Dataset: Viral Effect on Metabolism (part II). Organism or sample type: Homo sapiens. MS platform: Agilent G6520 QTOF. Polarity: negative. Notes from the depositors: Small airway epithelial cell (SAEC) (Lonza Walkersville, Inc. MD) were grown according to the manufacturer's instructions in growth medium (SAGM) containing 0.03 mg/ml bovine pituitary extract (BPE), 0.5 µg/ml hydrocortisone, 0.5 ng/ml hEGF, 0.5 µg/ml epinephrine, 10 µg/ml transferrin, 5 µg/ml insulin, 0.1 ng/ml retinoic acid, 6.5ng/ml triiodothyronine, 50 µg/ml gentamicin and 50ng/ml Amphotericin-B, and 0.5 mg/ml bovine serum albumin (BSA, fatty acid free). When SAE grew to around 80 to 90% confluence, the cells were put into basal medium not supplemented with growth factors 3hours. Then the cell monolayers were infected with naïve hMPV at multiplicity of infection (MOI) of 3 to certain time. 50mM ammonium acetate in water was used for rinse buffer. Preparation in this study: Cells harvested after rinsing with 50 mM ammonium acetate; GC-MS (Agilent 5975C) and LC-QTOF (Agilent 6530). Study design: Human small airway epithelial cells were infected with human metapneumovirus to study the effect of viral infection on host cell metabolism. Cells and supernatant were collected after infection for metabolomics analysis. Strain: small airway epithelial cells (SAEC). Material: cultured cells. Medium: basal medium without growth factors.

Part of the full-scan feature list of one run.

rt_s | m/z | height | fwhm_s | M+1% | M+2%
1291 | 287.222 | 1.9e3 | 141 | - | -
1293 | 301.239 | 1.9e3 | 13 | - | -
1296 | 263.039 | 2.5e3 | 76 | - | -
1297 | 130.995 | 1.8e3 | 53 | - | -
1297 | 178.986 | 1.7e3 | 7 | - | -
1298 | 198.955 | 1.9e3 | 17 | - | -
1298 | 314.878 | 1.7e3 | 16 | - | -
1299 | 176.977 | 2.0e3 | 11 | - | -
1302 | 352.857 | 1.7e3 | 96 | - | -
1302 | 489.286 | 1.6e3 | 18 | - | -
1303 | 249.027 | 3.7e3 | 26 | - | -
1303 | 475.304 | 1.9e3 | 18 | - | -
1303 | 304.171 | 1.7e3 | 27 | - | -
1306 | 423.277 | 1.9e3 | 131 | - | -
1307 | 463.289 | 1.9e3 | 18 | - | -
1312 | 339.034 | 1.6e3 | 12 | - | -
1313 | 176.978 | 2.0e3 | 29 | - | -
1313 | 286.100 | 1.7e3 | 62 | - | -
1314 | 254.023 | 2.2e3 | 81 | - | -
1314 | 364.238 | 1.9e3 | 80 | - | -
1315 | 489.284 | 1.9e3 | 12 | - | -
1315 | 475.297 | 1.6e3 | 10 | - | -
1316 | 198.958 | 2.3e3 | 27 | - | -
1317 | 314.879 | 1.7e3 | 23 | - | -
1320 | 176.981 | 2.2e3 | 78 | - | -
1321 | 249.029 | 3.3e3 | 27 | - | -
1321 | 375.183 | 1.6e3 | 11 | - | -
1322 | 609.355 | 1.7e3 | 234 | - | -
1323 | 254.958 | 2.0e3 | 108 | - | -
1323 | 225.077 | 2.0e3 | 45 | - | -
1325 | 339.033 | 1.6e3 | 14 | - | -
1329 | 286.913 | 2.6e3 | 53 | - | -
1329 | 419.271 | 1.6e3 | 76 | - | -
1331 | 475.303 | 1.8e3 | 17 | - | -
1333 | 198.957 | 2.0e3 | 22 | - | -
1334 | 463.291 | 1.8e3 | 34 | - | -
1334 | 418.252 | 1.7e3 | 121 | - | -
1335 | 264.953 | 4.3e3 | 11 | - | -
1335 | 132.999 | 2.5e3 | 120 | - | -
1338 | 176.981 | 2.3e3 | 24 | - | -
1338 | 489.281 | 2.1e3 | 22 | - | -
1339 | 263.040 | 2.2e3 | 52 | - | -
1340 | 327.010 | 1.6e3 | 7 | - | -
1341 | 365.231 | 1.9e3 | 20 | - | -
1348 | 307.017 | 1.7e3 | 52 | - | -
1349 | 339.030 | 1.7e3 | 8 | - | -
1351 | 225.077 | 2.1e3 | 23 | - | -
1356 | 168.965 | 2.0e3 | 148 | - | -
1358 | 955.975 | 1.9e3 | 47 | - | -
1358 | 450.314 | 1.8e3 | 19 | 46 | -
1359 | 249.031 | 3.6e3 | 54 | - | -
1359 | 314.885 | 1.6e3 | 14 | - | -
1362 | 306.077 | 3.3e3 | 138 | - | -
1362 | 196.905 | 2.2e3 | 81 | - | -
1362 | 130.996 | 1.8e3 | 235 | - | -
1363 | 263.041 | 2.1e3 | 19 | - | -
1363 | 225.074 | 1.7e3 | 11 | - | -
1364 | 261.128 | 1.6e3 | 131 | - | -
1367 | 98.953 | 2.6e3 | 390 | - | -
1367 | 475.301 | 2.0e3 | 85 | - | -
1367 | 288.912 | 1.9e3 | 13 | - | -
1368 | 195.035 | 2.1e3 | 73 | - | -
1368 | 196.935 | 1.6e3 | 25 | - | -
1369 | 198.955 | 2.0e3 | 28 | - | -
1371 | 216.921 | 2.0e3 | 218 | - | -
1371 | 307.018 | 1.8e3 | 39 | - | -
1373 | 432.265 | 2.3e3 | 44 | - | -
1373 | 270.934 | 1.9e3 | 93 | - | -
1374 | 195.940 | 1.7e3 | 231 | - | -
1375 | 180.995 | 1.7e3 | 40 | - | -
1378 | 195.034 | 2.3e3 | 6 | - | -
1380 | 288.913 | 2.0e3 | 14 | - | -
1381 | 168.965 | 2.4e3 | 16 | - | -
1382 | 263.038 | 2.2e3 | 10 | - | -
1382 | 439.876 | 1.9e3 | 34 | - | -
1382 | 210.968 | 1.7e3 | 6 | - | -
1383 | 450.312 | 1.7e3 | 41 | - | -
1385 | 389.019 | 1.6e3 | 103 | - | -
1387 | 254.025 | 2.3e3 | 7 | - | -
1387 | 225.077 | 1.6e3 | 26 | - | -
1388 | 358.880 | 3.3e3 | 321 | 26 | -
1390 | 176.980 | 2.1e3 | 14 | - | -
1392 | 249.027 | 3.3e3 | 12 | - | -
1392 | 198.958 | 2.3e3 | 22 | - | -
1392 | 287.044 | 2.1e3 | 10 | - | -
1392 | 448.267 | 2.0e3 | 65 | - | -
1392 | 314.880 | 1.8e3 | 30 | - | -
1393 | 270.933 | 1.7e3 | 15 | - | -
1394 | 380.904 | 2.8e3 | 317 | - | -
1394 | 116.999 | 1.6e3 | 12 | - | -
1395 | 198.954 | 1.9e3 | 9 | - | -
1396 | 195.035 | 2.5e3 | 81 | - | -
1397 | 192.905 | 3.5e3 | 396 | - | -
1397 | 270.937 | 1.6e3 | 5 | - | -
1401 | 263.041 | 2.2e3 | 21 | - | -
1402 | 339.035 | 1.7e3 | 6 | - | -
1403 | 365.232 | 1.6e3 | 68 | - | -
1404 | 312.903 | 2.1e3 | 10 | - | -
1404 | 371.000 | 1.9e3 | 38 | - | -
1404 | 417.270 | 1.7e3 | 268 | - | -
1406 | 440.873 | 4.1e3 | 276 | 38 | -
1406 | 196.934 | 1.7e3 | 29 | - | -
1406 | 500.839 | 1.6e3 | 144 | - | -
1407 | 208.936 | 4.3e3 | 275 | - | -
1407 | 270.933 | 1.7e3 | 27 | - | -
1407 | 439.874 | 1.7e3 | 19 | - | -
1409 | 311.904 | 1.9e3 | 9 | - | -
1410 | 196.905 | 2.6e3 | 40 | - | -
1411 | 176.979 | 2.3e3 | 25 | - | -
1412 | 307.018 | 1.7e3 | 21 | - | -
1412 | 256.960 | 1.6e3 | 156 | - | -
1413 | 211.065 | 1.6e3 | 160 | - | -
1415 | 235.045 | 2.5e3 | 276 | - | -
1415 | 288.911 | 2.3e3 | 36 | - | -
1415 | 286.100 | 1.9e3 | 69 | - | -
1416 | 134.974 | 2.8e3 | 576 | - | -
1418 | 423.279 | 1.7e3 | 17 | - | -
1419 | 225.077 | 1.8e3 | 18 | - | -
1421 | 257.926 | 4.1e3 | 311 | - | -
1422 | 475.842 | 2.2e3 | 225 | - | -
1426 | 356.995 | 4.4e3 | 300 | - | -
1426 | 423.277 | 1.7e3 | 44 | - | -
1426 | 332.883 | 1.7e3 | 106 | - | -
1427 | 473.276 | 2.2e3 | 21 | - | -
1427 | 178.983 | 1.9e3 | 10 | - | -
1428 | 450.310 | 1.7e3 | 7 | - | -
1430 | 291.102 | 1.6e3 | 82 | - | -
1430 | 301.236 | 1.6e3 | 90 | - | -
1431 | 439.876 | 1.9e3 | 133 | - | -
1431 | 216.919 | 1.7e3 | 12 | - | -
1431 | 215.037 | 1.6e3 | 334 | - | -
1433 | 249.028 | 3.3e3 | 20 | - | -
1433 | 271.080 | 3.0e3 | 218 | - | -
1434 | 198.956 | 1.9e3 | 16 | - | -
1434 | 180.994 | 1.6e3 | 55 | - | -
1436 | 196.933 | 1.7e3 | 34 | - | -
1438 | 286.913 | 4.3e3 | 253 | - | -
1439 | 398.864 | 3.1e3 | 240 | - | -
1440 | 249.030 | 3.2e3 | 13 | - | -
1441 | 448.267 | 1.9e3 | 87 | - | -
1441 | 418.254 | 1.5e3 | 37 | - | -
1442 | 256.961 | 2.0e3 | 90 | - | -
1442 | 307.015 | 1.8e3 | 27 | - | -
1443 | 116.998 | 1.6e3 | 8 | - | -
1443 | 463.289 | 1.5e3 | 18 | - | -
1445 | 176.980 | 2.1e3 | 36 | - | -
1445 | 235.047 | 2.0e3 | 10 | - | -
1445 | 578.816 | 1.6e3 | 201 | - | -
1445 | 473.846 | 1.6e3 | 189 | - | -
1447 | 297.202 | 1.6e3 | 45 | - | -
1449 | 259.922 | 3.2e3 | 322 | - | -
1449 | 434.971 | 3.1e3 | 266 | - | -
1449 | 198.957 | 1.9e3 | 4 | - | -
1451 | 176.932 | 4.9e3 | 445 | - | -
1451 | 249.028 | 3.7e3 | 24 | - | -
1451 | 255.023 | 2.7e3 | 138 | - | -
1452 | 270.882 | 3.3e3 | 370 | - | -
1452 | 518.849 | 2.4e3 | 188 | - | -
1452 | 476.840 | 2.0e3 | 219 | - | -
1454 | 221.030 | 3.1e3 | 383 | - | -
1454 | 216.921 | 1.7e3 | 33 | - | -
1457 | 288.913 | 2.0e3 | 28 | - | -
1458 | 414.874 | 3.5e3 | 234 | - | -
1458 | 370.998 | 1.7e3 | 20 | - | -
1459 | 120.036 | 3.0e3 | 147 | - | -
1459 | 270.934 | 1.9e3 | 61 | - | -
1459 | 307.015 | 1.7e3 | 11 | - | -
1459 | 389.019 | 1.6e3 | 172 | - | -
1460 | 286.100 | 1.9e3 | 50 | - | -
1460 | 276.884 | 1.6e3 | 60 | - | -
1463 | 225.077 | 1.8e3 | 24 | - | -
1463 | 227.203 | 1.8e3 | 122 | - | -
1463 | 195.940 | 1.6e3 | 124 | - | -
1465 | 176.977 | 1.9e3 | 9 | - | -
1466 | 195.038 | 1.9e3 | 8 | - | -
1468 | 286.101 | 1.6e3 | 11 | - | -
1472 | 271.080 | 3.2e3 | 39 | - | -
1472 | 195.034 | 2.4e3 | 46 | - | -
1472 | 272.033 | 1.7e3 | 107 | - | -
1473 | 354.857 | 2.0e3 | 124 | - | -
1474 | 450.312 | 1.7e3 | 60 | - | -
1475 | 371.001 | 1.8e3 | 10 | - | -
1476 | 196.910 | 2.7e3 | 10 | - | -
1477 | 249.027 | 3.7e3 | 20 | - | -
1477 | 463.285 | 1.6e3 | 10 | - | -
1478 | 397.865 | 3.6e3 | 240 | - | -
1478 | 210.968 | 1.6e3 | 12 | - | -
1479 | 288.909 | 1.6e3 | 12 | - | -
1480 | 395.869 | 3.0e3 | 237 | - | -
1482 | 297.030 | 2.1e3 | 215 | - | -
1482 | 198.954 | 1.7e3 | 26 | - | -
1485 | 211.065 | 1.8e3 | 84 | - | -
1486 | 318.889 | 2.3e3 | 283 | - | -
1487 | 314.879 | 1.9e3 | 20 | - | -
1488 | 198.958 | 1.7e3 | 10 | - | -
1489 | 176.980 | 2.1e3 | 27 | - | -
1489 | 286.098 | 1.8e3 | 40 | - | -
1489 | 327.013 | 1.6e3 | 92 | - | -
1490 | 260.921 | 2.5e3 | 290 | - | -
1490 | 314.882 | 2.2e3 | 56 | - | -
1491 | 249.031 | 3.4e3 | 23 | - | -
1492 | 430.835 | 1.9e3 | 91 | - | -
1492 | 475.301 | 1.9e3 | 81 | - | -
1492 | 307.017 | 1.7e3 | 28 | - | -
1494 | 456.832 | 2.4e3 | 213 | - | -
1496 | 272.034 | 1.6e3 | 27 | - | -
1497 | 304.168 | 1.8e3 | 7 | - | -
1502 | 312.901 | 2.4e3 | 233 | - | -
1503 | 249.029 | 3.8e3 | 106 | - | -
1503 | 534.808 | 2.5e3 | 203 | - | -
1503 | 254.957 | 1.9e3 | 106 | - | -
1503 | 220.067 | 1.6e3 | 56 | - | -
1504 | 196.933 | 1.7e3 | 16 | - | -
1505 | 196.906 | 2.8e3 | 16 | - | -
1505 | 286.101 | 2.0e3 | 37 | - | -
1506 | 338.897 | 5.1e3 | 271 | - | -
1506 | 176.978 | 2.0e3 | 41 | - | -
1507 | 270.936 | 1.9e3 | 72 | - | -
1508 | 198.955 | 1.9e3 | 20 | - | -
1509 | 334.145 | 1.7e3 | 143 | - | -
1511 | 263.040 | 2.4e3 | 153 | - | -
1512 | 117.000 | 1.7e3 | 48 | - | -
1513 | 313.988 | 1.8e3 | 236 | - | -
1514 | 216.921 | 2.0e3 | 115 | - | -
1514 | 297.202 | 1.7e3 | 50 | - | -
1516 | 307.020 | 1.7e3 | 15 | - | -
1517 | 255.023 | 2.8e3 | 73 | - | -
1518 | 254.907 | 3.4e3 | 373 | - | -
1519 | 430.835 | 2.0e3 | 100 | - | -
1522 | 380.902 | 1.9e3 | 9 | - | -
1524 | 291.102 | 1.8e3 | 46 | - | -
1524 | 210.967 | 1.6e3 | 13 | - | -
1525 | 176.982 | 1.9e3 | 6 | - | -
1525 | 297.030 | 1.9e3 | 92 | - | -
1526 | 192.071 | 2.0e3 | 570 | - | -
1528 | 351.095 | 2.1e3 | 109 | - | -
1528 | 273.025 | 1.6e3 | 131 | - | -
1535 | 355.999 | 1.6e3 | 89 | - | -
1536 | 261.128 | 1.6e3 | 82 | - | -
1538 | 291.105 | 1.7e3 | 13 | - | -
1539 | 270.931 | 1.8e3 | 8 | - | -
1540 | 311.903 | 2.7e3 | 230 | - | -
1540 | 256.959 | 1.6e3 | 10 | - | -
1541 | 254.959 | 1.8e3 | 22 | - | -
1541 | 198.955 | 1.7e3 | 18 | - | -
1542 | 372.868 | 1.6e3 | 202 | - | -
1545 | 225.075 | 1.9e3 | 43 | - | -
1545 | 196.934 | 1.8e3 | 26 | - | -
1545 | 176.980 | 1.8e3 | 13 | - | -
1547 | 294.891 | 4.7e3 | 245 | - | -
1547 | 168.965 | 2.7e3 | 228 | - | -
1547 | 286.101 | 1.8e3 | 22 | - | -
1548 | 371.001 | 1.7e3 | 70 | - | -
1550 | 254.956 | 1.9e3 | 9 | - | -
1550 | 288.912 | 1.7e3 | 18 | - | -
1551 | 271.080 | 3.4e3 | 46 | - | -
1552 | 490.802 | 1.6e3 | 143 | - | -
1553 | 370.996 | 1.6e3 | 7 | - | -
1555 | 371.869 | 1.6e3 | 105 | - | -
1556 | 195.036 | 2.4e3 | 82 | - | -
1556 | 307.017 | 1.8e3 | 48 | - | -
1557 | 412.825 | 2.7e3 | 203 | - | -
1557 | 306.078 | 1.9e3 | 50 | - | -
1558 | 354.858 | 1.9e3 | 44 | - | -
1558 | 198.956 | 1.7e3 | 66 | - | -
1561 | 390.966 | 3.0e3 | 215 | - | -
1561 | 225.074 | 1.9e3 | 13 | - | -
1563 | 254.023 | 2.6e3 | 234 | - | -
1564 | 287.046 | 2.2e3 | 267 | - | -
1564 | 314.878 | 2.0e3 | 10 | - | -
1565 | 254.958 | 1.6e3 | 43 | - | -
1566 | 448.987 | 2.1e3 | 269 | - | -
1567 | 276.883 | 1.6e3 | 32 | - | -
1568 | 288.911 | 2.0e3 | 41 | - | -
1569 | 214.915 | 4.7e3 | 317 | - | -
1569 | 263.041 | 2.3e3 | 31 | - | -
1569 | 286.101 | 1.9e3 | 20 | - | -
1571 | 130.994 | 1.7e3 | 17 | - | -
1571 | 347.212 | 1.6e3 | 28 | - | -
1573 | 120.036 | 2.7e3 | 109 | - | -
1573 | 176.979 | 2.0e3 | 50 | - | -
1574 | 215.037 | 1.6e3 | 69 | - | -
1576 | 211.065 | 1.6e3 | 51 | - | -
1577 | 404.983 | 1.9e3 | 145 | - | -
1579 | 260.921 | 2.3e3 | 44 | - | -
1582 | 195.034 | 2.1e3 | 10 | - | -
1584 | 314.881 | 1.8e3 | 36 | - | -
1585 | 120.033 | 2.8e3 | 12 | - | -
1585 | 263.042 | 1.8e3 | 20 | - | -
1588 | 137.938 | 3.8e3 | 347 | - | -
1588 | 418.253 | 2.0e3 | 111 | - | -
1588 | 210.967 | 1.6e3 | 12 | - | -
1588 | 489.295 | 1.6e3 | 12 | - | -
1589 | 256.960 | 1.9e3 | 25 | - | -
1591 | 211.069 | 1.7e3 | 10 | - | -
1592 | 327.018 | 1.6e3 | 14 | - | -
1595 | 325.024 | 3.2e3 | 312 | - | -
1595 | 332.001 | 1.6e3 | 41 | - | -
1596 | 307.016 | 2.0e3 | 44 | - | -
1597 | 781.473 | 2.3e3 | 102 | - | -
1599 | 256.964 | 1.8e3 | 30 | - | -
1599 | 474.285 | 1.8e3 | 6 | - | -
1599 | 929.546 | 1.8e3 | 37 | 65 | -
1600 | 272.035 | 2.4e3 | 136 | - | -
1600 | 211.066 | 1.9e3 | 10 | - | -
1600 | 495.289 | 1.6e3 | 16 | - | -
1602 | 297.156 | 3.1e3 | 11 | - | -
1602 | 418.253 | 2.7e3 | 11 | - | -
1602 | 287.048 | 2.4e3 | 52 | - | -
1602 | 225.080 | 2.2e3 | 9 | - | -
1603 | 291.102 | 2.4e3 | 38 | - | -
1603 | 545.240 | 1.7e3 | 10 | 57 | -
1604 | 178.986 | 2.8e3 | 278 | - | -
1605 | 176.934 | 2.6e3 | 54 | - | -
1605 | 253.220 | 2.1e3 | 15 | - | -
1605 | 430.250 | 1.6e3 | 20 | - | -
1605 | 597.252 | 1.6e3 | 11 | - | -
1606 | 463.295 | 4.9e3 | 15 | - | -
1606 | 583.344 | 3.9e3 | 13 | - | -
1606 | 571.243 | 3.0e3 | 25 | - | -
1606 | 361.193 | 2.8e3 | 17 | - | -
1606 | 377.196 | 1.6e3 | 10 | - | -
1607 | 755.459 | 4.9e3 | 112 | - | -
1608 | 286.050 | 4.2e3 | 428 | - | -
1608 | 117.001 | 2.0e3 | 446 | - | -
1608 | 597.244 | 1.8e3 | 16 | - | -
1608 | 611.352 | 1.6e3 | 15 | - | -
1609 | 419.277 | 3.5e3 | 30 | - | -
1609 | 460.307 | 3.1e3 | 86 | - | -
1609 | 511.290 | 3.0e3 | 12 | - | -
1609 | 404.235 | 2.9e3 | 17 | - | -
1609 | 291.217 | 2.7e3 | 40 | - | -
1609 | 538.327 | 2.5e3 | 24 | - | -
1609 | 303.218 | 2.3e3 | 17 | - | -
1609 | 289.124 | 1.7e3 | 15 | - | -
1609 | 623.357 | 1.6e3 | 15 | - | -
1609 | 273.031 | 1.6e3 | 35 | - | -
1610 | 232.182 | 3.8e3 | 46 | - | -
1610 | 487.285 | 3.6e3 | 22 | - | -
1610 | 423.280 | 3.6e3 | 46 | - | -
1610 | 418.256 | 3.5e3 | 73 | - | -
1610 | 592.335 | 3.2e3 | 75 | - | -
1610 | 406.251 | 2.7e3 | 71 | - | -
1610 | 490.306 | 2.5e3 | 20 | - | -
1610 | 566.319 | 2.2e3 | 78 | - | -
1610 | 584.336 | 2.0e3 | 29 | - | -
1610 | 627.367 | 1.9e3 | 37 | - | -
1610 | 663.363 | 1.7e3 | 5 | - | -
1610 | 488.297 | 1.7e3 | 27 | - | -
1610 | 467.310 | 1.6e3 | 17 | - | -
1610 | 393.199 | 1.6e3 | 11 | - | -
1610 | 465.289 | 1.5e3 | 13 | - | -
1611 | 301.238 | 4.3e3 | 46 | - | -
1611 | 624.406 | 3.6e3 | 61 | - | -
1611 | 625.396 | 3.5e3 | 66 | - | -
1611 | 565.326 | 3.2e3 | 57 | - | -
1611 | 462.290 | 2.8e3 | 17 | - | -
1611 | 225.078 | 2.7e3 | 13 | - | -
1611 | 451.306 | 2.1e3 | 27 | - | -
1611 | 383.128 | 2.0e3 | 30 | - | -
1611 | 467.305 | 2.0e3 | 19 | - | -
1611 | 601.351 | 1.9e3 | 15 | - | -
1611 | 574.310 | 1.6e3 | 29 | - | -
1611 | 479.309 | 1.6e3 | 12 | - | -
1611 | 651.405 | 1.6e3 | 13 | - | -
1612 | 489.296 | 4.1e3 | 18 | - | -
1612 | 415.282 | 3.1e3 | 24 | - | -
1612 | 446.278 | 2.9e3 | 128 | - | -
1612 | 610.355 | 2.7e3 | 34 | - | -
1612 | 495.289 | 2.5e3 | 44 | - | -
1612 | 699.430 | 2.3e3 | 18 | - | -
1612 | 617.368 | 2.1e3 | 29 | - | -
1612 | 637.365 | 1.9e3 | 28 | - | -
1612 | 273.245 | 1.9e3 | 16 | - | -
1612 | 514.299 | 1.8e3 | 22 | - | -
1612 | 590.347 | 1.7e3 | 16 | - | -
1612 | 424.275 | 1.6e3 | 16 | - | -
1612 | 217.105 | 1.6e3 | 146 | - | -
1612 | 470.261 | 1.6e3 | 16 | - | -
1612 | 507.294 | 1.5e3 | 9 | - | -
1613 | 475.304 | 4.8e3 | 110 | - | -
1613 | 477.327 | 4.0e3 | 42 | - | -
1613 | 364.241 | 3.9e3 | 27 | - | -
1613 | 254.025 | 3.7e3 | 158 | - | -
1613 | 291.106 | 3.2e3 | 25 | - | -
1613 | 474.280 | 2.9e3 | 19 | - | -
1613 | 499.280 | 2.8e3 | 27 | - | -
1613 | 313.238 | 2.7e3 | 19 | - | -
1613 | 294.985 | 2.3e3 | 33 | - | -
1613 | 603.343 | 2.3e3 | 24 | - | -
1613 | 317.236 | 2.2e3 | 47 | - | -
1613 | 492.325 | 2.2e3 | 23 | - | -
1613 | 443.278 | 1.7e3 | 7 | - | -
1613 | 633.387 | 1.6e3 | 24 | - | -
1613 | 548.296 | 1.6e3 | 16 | - | -
1614 | 365.230 | 5.1e3 | 72 | 33 | -
1614 | 304.173 | 3.7e3 | 126 | - | -
1614 | 436.285 | 2.8e3 | 36 | - | -
1614 | 499.287 | 2.6e3 | 47 | - | -
1614 | 756.460 | 2.6e3 | 88 | - | -
